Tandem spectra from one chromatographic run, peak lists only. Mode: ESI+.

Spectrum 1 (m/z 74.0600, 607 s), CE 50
# Product m/z	Abundance
46.0651	1.00
74.0600	0.05

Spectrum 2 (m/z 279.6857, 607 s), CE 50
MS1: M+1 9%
# Product m/z	Abundance
54.3642	0.48
63.3096	0.56
70.0657	0.57
80.2552	0.51
91.3193	0.45
139.5834	0.50
279.6844	1.00

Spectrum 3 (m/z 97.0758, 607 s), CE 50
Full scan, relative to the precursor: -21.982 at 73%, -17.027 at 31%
# Product m/z	Abundance
53.1814	0.09
97.0758	1.00

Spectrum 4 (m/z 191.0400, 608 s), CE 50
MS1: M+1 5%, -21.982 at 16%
# Product m/z	Abundance
46.4595	0.61
167.0431	0.58
191.0403	1.00

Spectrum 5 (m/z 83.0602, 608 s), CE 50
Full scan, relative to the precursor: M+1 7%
# Product m/z	Abundance
42.0338	1.00
83.0603	0.38

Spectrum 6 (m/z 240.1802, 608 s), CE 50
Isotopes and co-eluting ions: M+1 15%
# Product m/z	Abundance
82.7150	0.97
112.0897	0.98
236.9916	1.00

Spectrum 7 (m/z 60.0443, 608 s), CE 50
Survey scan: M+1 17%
# Product m/z	Abundance
42.0337	0.03
43.0178	0.34
60.0443	1.00

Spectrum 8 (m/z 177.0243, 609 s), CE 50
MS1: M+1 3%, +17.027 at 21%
# Product m/z	Abundance
40.9347	0.43
50.0006	0.36
145.9113	0.49
177.0255	1.00

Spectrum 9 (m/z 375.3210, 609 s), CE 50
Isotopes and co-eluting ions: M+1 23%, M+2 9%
# Product m/z	Abundance
84.8699	1.00
179.0684	0.92
253.8262	0.93
322.3471	0.99

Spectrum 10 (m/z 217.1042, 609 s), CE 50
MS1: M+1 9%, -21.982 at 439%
# Product m/z	Abundance
144.4768	0.61
205.3109	0.64
205.9401	0.73
217.1039	1.00

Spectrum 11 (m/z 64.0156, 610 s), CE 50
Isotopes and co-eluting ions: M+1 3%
# Product m/z	Abundance
58.0910	0.93
58.8595	1.00

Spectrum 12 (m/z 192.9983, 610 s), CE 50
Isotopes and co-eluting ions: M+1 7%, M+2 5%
# Product m/z	Abundance
45.2410	0.93
47.1389	0.83
84.2417	0.86
109.9198	0.92
113.5426	0.85
140.9050	0.82
144.4539	0.87
168.6127	1.00
172.1695	0.88

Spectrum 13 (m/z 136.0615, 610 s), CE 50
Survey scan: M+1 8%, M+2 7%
# Product m/z	Abundance
119.0350	0.09
136.0618	1.00

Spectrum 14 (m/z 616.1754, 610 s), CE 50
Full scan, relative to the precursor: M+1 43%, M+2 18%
# Product m/z	Abundance
74.0054	0.18
339.7245	0.18
497.1393	0.41
498.1521	0.72
557.1642	0.55
616.1743	1.00

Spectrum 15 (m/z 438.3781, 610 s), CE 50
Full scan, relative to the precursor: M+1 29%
# Product m/z	Abundance
85.4732	1.00
96.9282	0.88

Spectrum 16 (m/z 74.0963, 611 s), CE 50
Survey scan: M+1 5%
# Product m/z	Abundance
46.0650	0.11
74.0963	1.00

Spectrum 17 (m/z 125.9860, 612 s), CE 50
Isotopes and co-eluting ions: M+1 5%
# Product m/z	Abundance
84.9600	0.32
108.0444	1.00
121.9944	0.28

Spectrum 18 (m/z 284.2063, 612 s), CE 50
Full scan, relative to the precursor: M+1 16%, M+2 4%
# Product m/z	Abundance
86.0965	1.00
96.0034	0.56
101.0406	0.56
193.8620	0.66

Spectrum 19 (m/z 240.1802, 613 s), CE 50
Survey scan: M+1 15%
# Product m/z	Abundance
52.8363	0.74
68.2945	1.00
75.4494	0.92
100.9625	0.81
151.8208	0.86

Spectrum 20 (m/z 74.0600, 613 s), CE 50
# Product m/z	Abundance
46.0650	1.00
74.0598	0.04

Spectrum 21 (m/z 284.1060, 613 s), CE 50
# Product m/z	Abundance
50.9142	0.41
86.0964	1.00
125.0005	0.63
137.1588	0.55
284.1090	0.76

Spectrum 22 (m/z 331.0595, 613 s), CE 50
# Product m/z	Abundance
128.8726	0.13
159.0153	0.15
159.9978	0.24
177.0242	1.00

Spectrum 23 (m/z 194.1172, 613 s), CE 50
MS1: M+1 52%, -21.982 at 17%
# Product m/z	Abundance
58.0651	0.24
107.0492	0.22
135.0440	1.00
194.1172	0.57

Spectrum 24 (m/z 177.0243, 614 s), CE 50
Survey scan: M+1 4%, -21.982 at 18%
# Product m/z	Abundance
54.1599	0.49
138.7303	0.32
159.0151	0.47
159.9981	0.84
177.0246	1.00

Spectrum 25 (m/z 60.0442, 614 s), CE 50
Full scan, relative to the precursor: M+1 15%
# Product m/z	Abundance
42.0337	0.04
43.0177	0.35
60.0443	1.00

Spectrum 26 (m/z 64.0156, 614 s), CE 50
# Product m/z	Abundance
55.8510	1.00
57.5411	1.00

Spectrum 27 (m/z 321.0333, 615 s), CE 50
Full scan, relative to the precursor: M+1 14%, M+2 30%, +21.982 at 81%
# Product m/z	Abundance
144.9912	1.00
163.0005	0.46
214.9650	0.37
250.7901	0.41

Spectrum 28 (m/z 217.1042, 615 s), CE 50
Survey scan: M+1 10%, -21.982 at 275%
# Product m/z	Abundance
51.5440	0.59
55.9704	0.78
62.4543	0.65
110.4920	0.68
191.4818	0.72
217.1053	1.00

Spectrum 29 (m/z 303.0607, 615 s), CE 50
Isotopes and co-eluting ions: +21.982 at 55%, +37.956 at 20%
# Product m/z	Abundance
109.9914	0.39
145.0284	1.00
223.7729	0.30
264.2469	0.31

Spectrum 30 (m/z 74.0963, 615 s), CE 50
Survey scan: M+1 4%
# Product m/z	Abundance
46.0650	0.11
74.0964	1.00

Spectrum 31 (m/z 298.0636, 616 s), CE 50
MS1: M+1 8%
# Product m/z	Abundance
75.0172	0.53
86.0967	0.73
104.1069	1.00
197.8713	0.56

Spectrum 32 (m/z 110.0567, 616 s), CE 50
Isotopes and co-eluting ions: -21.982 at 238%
# Product m/z	Abundance
63.0480	1.00
92.0469	0.14
110.0599	0.24

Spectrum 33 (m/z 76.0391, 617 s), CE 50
# Product m/z	Abundance
67.0158	1.00

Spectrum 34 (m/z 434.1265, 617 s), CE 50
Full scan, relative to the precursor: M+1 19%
# Product m/z	Abundance
60.1205	0.85
63.9523	0.81
132.9105	0.93
178.3804	0.96
184.3634	1.00
197.4878	0.91
201.9693	0.99

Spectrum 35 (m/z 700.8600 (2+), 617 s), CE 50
# Product m/z	Abundance
154.3020	0.90
204.2411	0.96
289.7673	0.99
295.4411	0.88
346.8752	0.88
509.1027	0.85
628.0457	1.00
882.8878	0.97

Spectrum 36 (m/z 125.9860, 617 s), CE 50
# Product m/z	Abundance
40.6422	0.25
46.3550	0.31
66.0942	0.24
91.6001	0.29
104.2501	0.26
108.0443	1.00
112.3711	0.26

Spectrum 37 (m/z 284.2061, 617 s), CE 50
# Product m/z	Abundance
51.1417	0.43
86.0963	1.00
115.6284	0.45
116.3363	0.43
118.3852	0.49
184.0738	0.82

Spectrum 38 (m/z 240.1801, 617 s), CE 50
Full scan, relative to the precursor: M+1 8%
# Product m/z	Abundance
63.1992	0.88
71.3937	0.90
73.5260	0.89
103.7332	1.00
234.2379	0.89

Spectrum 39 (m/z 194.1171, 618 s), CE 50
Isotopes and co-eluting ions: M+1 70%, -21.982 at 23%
# Product m/z	Abundance
58.0650	0.33
107.0489	0.15
135.0441	1.00
194.1173	0.58

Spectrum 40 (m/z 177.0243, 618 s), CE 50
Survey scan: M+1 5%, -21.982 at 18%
# Product m/z	Abundance
57.6923	0.83
58.4595	0.68
71.7715	0.65
72.4949	0.72
76.4250	0.65
93.9290	0.73
113.7104	0.78
134.6357	0.70
159.6115	0.74
177.0256	1.00

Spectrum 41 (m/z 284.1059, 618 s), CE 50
# Product m/z	Abundance
56.4595	0.88
82.9055	0.83
97.8531	0.86
263.6555	0.93
275.6728	1.00

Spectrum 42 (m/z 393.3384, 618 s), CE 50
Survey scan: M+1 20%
# Product m/z	Abundance
59.3731	0.18
78.9577	0.16
178.3489	0.16
322.2522	1.00
369.8520	0.15

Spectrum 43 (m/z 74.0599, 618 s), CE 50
# Product m/z	Abundance
46.0650	1.00

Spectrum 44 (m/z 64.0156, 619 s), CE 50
# Product m/z	Abundance
40.3321	0.92
42.6683	0.91
43.5835	1.00
43.7097	0.88
45.7241	0.90
46.4563	0.93
51.6475	0.91
52.5689	0.90
54.6099	0.90
54.9940	0.87
55.2021	0.98
57.3940	0.85
57.9041	0.91
58.9962	0.86

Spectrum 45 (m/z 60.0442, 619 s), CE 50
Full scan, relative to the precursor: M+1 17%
# Product m/z	Abundance
42.0338	0.04
43.0177	0.33
60.0443	1.00

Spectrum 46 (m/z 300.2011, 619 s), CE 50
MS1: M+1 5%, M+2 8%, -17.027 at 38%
# Product m/z	Abundance
67.0144	0.95
70.3862	0.86
80.2139	0.80
108.5208	0.78
123.1460	0.90
136.7893	0.97
266.8504	1.00

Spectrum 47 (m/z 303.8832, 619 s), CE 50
# Product m/z	Abundance
58.0650	0.34
91.0541	1.00
212.2378	0.22

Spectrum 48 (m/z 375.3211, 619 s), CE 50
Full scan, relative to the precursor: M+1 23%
# Product m/z	Abundance
61.2659	0.99
78.4665	0.99
164.2317	1.00

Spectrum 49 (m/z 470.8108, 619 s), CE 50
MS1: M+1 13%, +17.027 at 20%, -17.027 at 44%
# Product m/z	Abundance
51.5494	0.85
53.1476	0.83
53.4301	0.79
60.7254	1.00
68.5578	0.94
133.6087	0.77
155.8222	0.74
187.8580	0.87
391.6442	0.91
427.1899	0.95

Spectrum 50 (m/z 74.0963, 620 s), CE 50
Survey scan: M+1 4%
# Product m/z	Abundance
46.0650	0.10
74.0964	1.00

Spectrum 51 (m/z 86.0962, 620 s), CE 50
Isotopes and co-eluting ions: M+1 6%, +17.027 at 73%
# Product m/z	Abundance
77.6841	0.24
86.0966	1.00

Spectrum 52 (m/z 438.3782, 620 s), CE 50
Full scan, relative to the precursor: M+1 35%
# Product m/z	Abundance
50.6380	0.99
77.9703	1.00
104.3077	0.92
303.7552	0.96

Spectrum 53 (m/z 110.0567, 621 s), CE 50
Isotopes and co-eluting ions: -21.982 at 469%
# Product m/z	Abundance
43.6273	0.22
63.0481	1.00
63.6728	0.23
79.0667	0.25
108.3569	0.23
110.0600	0.65

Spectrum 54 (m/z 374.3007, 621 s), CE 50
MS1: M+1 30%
# Product m/z	Abundance
63.4074	0.81
65.4705	0.81
123.6517	1.00
213.5273	0.95

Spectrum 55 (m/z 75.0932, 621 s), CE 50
# Product m/z	Abundance
43.1283	0.35
46.0650	1.00
47.0621	0.39
47.0683	0.91
63.0023	0.30
73.3092	0.33

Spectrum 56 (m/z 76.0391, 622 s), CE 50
# Product m/z	Abundance
75.2950	0.87
76.0942	0.95
76.1029	1.00

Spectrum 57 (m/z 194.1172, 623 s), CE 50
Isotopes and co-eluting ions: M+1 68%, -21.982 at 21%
# Product m/z	Abundance
58.0652	0.30
69.9193	0.07
107.0493	0.29
135.0440	1.00
194.1171	0.65

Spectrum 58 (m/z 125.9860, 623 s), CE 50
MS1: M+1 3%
# Product m/z	Abundance
43.9170	0.23
45.0344	0.26
101.8919	0.25
108.0445	1.00

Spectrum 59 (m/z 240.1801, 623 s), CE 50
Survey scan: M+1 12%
# Product m/z	Abundance
58.7681	0.92
64.3600	0.98
86.0781	0.83
151.6930	0.98
224.9797	1.00

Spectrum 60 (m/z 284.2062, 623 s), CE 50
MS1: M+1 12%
# Product m/z	Abundance
58.0563	0.80
89.8953	0.87
94.0420	1.00

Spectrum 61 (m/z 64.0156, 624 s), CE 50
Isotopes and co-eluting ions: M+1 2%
# Product m/z	Abundance
43.6082	1.00
49.7302	0.97

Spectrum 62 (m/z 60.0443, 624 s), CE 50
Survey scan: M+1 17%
# Product m/z	Abundance
42.0336	0.02
43.0178	0.36
60.0443	1.00

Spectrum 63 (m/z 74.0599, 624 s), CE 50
# Product m/z	Abundance
46.0650	1.00

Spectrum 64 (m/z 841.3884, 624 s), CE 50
# Product m/z	Abundance
94.6348	0.29
106.3300	0.28
110.0715	1.00
120.0811	0.24
454.7278	0.25

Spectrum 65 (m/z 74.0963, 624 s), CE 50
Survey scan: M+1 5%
# Product m/z	Abundance
46.0651	0.10
74.0964	1.00

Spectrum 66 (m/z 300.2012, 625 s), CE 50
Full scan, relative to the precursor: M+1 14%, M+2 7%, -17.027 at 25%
# Product m/z	Abundance
50.9955	0.92
57.0000	0.89
86.0176	1.00
140.7013	0.95
158.4825	0.92
198.3405	0.97
222.6788	0.87

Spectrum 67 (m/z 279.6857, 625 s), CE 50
# Product m/z	Abundance
50.3871	0.72
84.4917	0.70
108.8418	0.72
171.9936	0.70
279.6889	1.00

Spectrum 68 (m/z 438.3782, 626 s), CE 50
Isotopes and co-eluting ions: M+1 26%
# Product m/z	Abundance
52.9309	0.95
57.2348	0.77
57.6225	0.85
73.9715	0.89
98.3968	0.90
260.5088	1.00
300.9569	0.94

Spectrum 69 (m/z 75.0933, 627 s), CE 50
# Product m/z	Abundance
46.0650	0.94
47.0620	0.34
47.0684	1.00
49.6106	0.29
73.5485	0.30

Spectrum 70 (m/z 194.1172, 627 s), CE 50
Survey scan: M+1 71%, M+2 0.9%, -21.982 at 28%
# Product m/z	Abundance
48.0736	0.07
58.0652	0.30
107.0491	0.22
135.0440	1.00
194.1171	0.51

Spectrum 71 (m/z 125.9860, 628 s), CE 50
# Product m/z	Abundance
60.9082	0.32
79.9874	0.29
108.0445	1.00

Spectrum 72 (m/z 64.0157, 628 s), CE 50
# Product m/z	Abundance
46.5760	1.00

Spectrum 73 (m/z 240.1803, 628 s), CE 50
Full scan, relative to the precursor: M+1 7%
# Product m/z	Abundance
75.1907	0.92
75.1963	0.85
118.6903	1.00
163.3311	0.86

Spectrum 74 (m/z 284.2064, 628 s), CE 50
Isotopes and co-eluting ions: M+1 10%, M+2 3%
# Product m/z	Abundance
53.2855	0.94
68.0233	0.86
73.3884	0.85
76.6701	0.79
79.1146	0.76
93.9312	1.00

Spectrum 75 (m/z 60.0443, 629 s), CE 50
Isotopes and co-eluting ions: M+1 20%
# Product m/z	Abundance
43.0178	0.35
60.0443	1.00

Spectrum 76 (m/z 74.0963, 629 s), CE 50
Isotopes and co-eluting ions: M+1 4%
# Product m/z	Abundance
46.0651	0.11
74.0964	1.00

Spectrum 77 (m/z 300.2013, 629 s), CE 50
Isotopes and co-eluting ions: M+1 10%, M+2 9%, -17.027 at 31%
# Product m/z	Abundance
50.4986	0.46
66.8671	0.51
67.3874	0.54
82.8903	0.50
89.0596	1.00
100.8762	0.52

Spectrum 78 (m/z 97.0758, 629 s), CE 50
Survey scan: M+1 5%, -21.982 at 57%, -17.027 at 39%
# Product m/z	Abundance
67.3460	0.10
97.0760	1.00

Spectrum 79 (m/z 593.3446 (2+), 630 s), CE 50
# Product m/z	Abundance
228.4228	0.96
293.1068	0.78
345.1330	0.88
383.8960	1.00
399.4414	0.95
543.3687	0.87
794.0731	0.81
1142.3510	0.86

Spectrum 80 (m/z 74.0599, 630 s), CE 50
# Product m/z	Abundance
46.0650	1.00
74.0601	0.04

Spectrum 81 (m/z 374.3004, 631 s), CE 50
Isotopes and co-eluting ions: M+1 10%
# Product m/z	Abundance
58.2135	1.00
75.2932	0.76
95.4212	0.86
100.4951	0.87
170.2855	0.90
242.1684	0.85
280.8212	0.78

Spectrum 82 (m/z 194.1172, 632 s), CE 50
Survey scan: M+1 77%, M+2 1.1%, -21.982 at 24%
# Product m/z	Abundance
58.0651	0.30
107.0494	0.26
135.0441	1.00
186.9136	0.08
194.1172	0.68

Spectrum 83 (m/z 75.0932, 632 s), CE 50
# Product m/z	Abundance
46.0650	1.00
47.0684	0.87
71.0679	0.30

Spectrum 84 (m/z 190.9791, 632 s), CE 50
# Product m/z	Abundance
46.4712	0.92
73.7946	0.78
105.9624	1.00
106.6274	0.87
108.5757	0.94
112.9492	0.80

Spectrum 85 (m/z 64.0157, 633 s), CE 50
# Product m/z	Abundance
49.1534	1.00
54.7527	0.98

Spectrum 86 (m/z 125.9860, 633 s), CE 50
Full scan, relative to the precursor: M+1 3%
# Product m/z	Abundance
40.3052	0.34
46.5795	0.34
50.3160	0.37
53.9687	0.38
108.0444	1.00
108.2644	0.35

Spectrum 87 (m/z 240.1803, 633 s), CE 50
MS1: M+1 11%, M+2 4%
# Product m/z	Abundance
59.2817	1.00
93.7516	0.97

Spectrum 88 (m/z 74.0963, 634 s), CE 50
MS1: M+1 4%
# Product m/z	Abundance
46.0650	0.10
74.0964	1.00

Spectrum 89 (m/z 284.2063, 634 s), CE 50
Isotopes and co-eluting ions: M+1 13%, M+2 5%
# Product m/z	Abundance
72.1590	1.00
87.0183	0.82
92.7573	0.86
94.5953	0.83
190.9393	0.83
201.4331	0.91

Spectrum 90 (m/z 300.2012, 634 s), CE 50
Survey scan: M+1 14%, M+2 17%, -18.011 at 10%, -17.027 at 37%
# Product m/z	Abundance
74.4005	1.00
74.8599	0.89
89.4108	0.90

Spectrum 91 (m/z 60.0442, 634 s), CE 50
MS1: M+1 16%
# Product m/z	Abundance
42.0338	0.02
43.0178	0.34
60.0443	1.00

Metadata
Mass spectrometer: Thermo Orbitrap Exploris 240
Run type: pooled QC
This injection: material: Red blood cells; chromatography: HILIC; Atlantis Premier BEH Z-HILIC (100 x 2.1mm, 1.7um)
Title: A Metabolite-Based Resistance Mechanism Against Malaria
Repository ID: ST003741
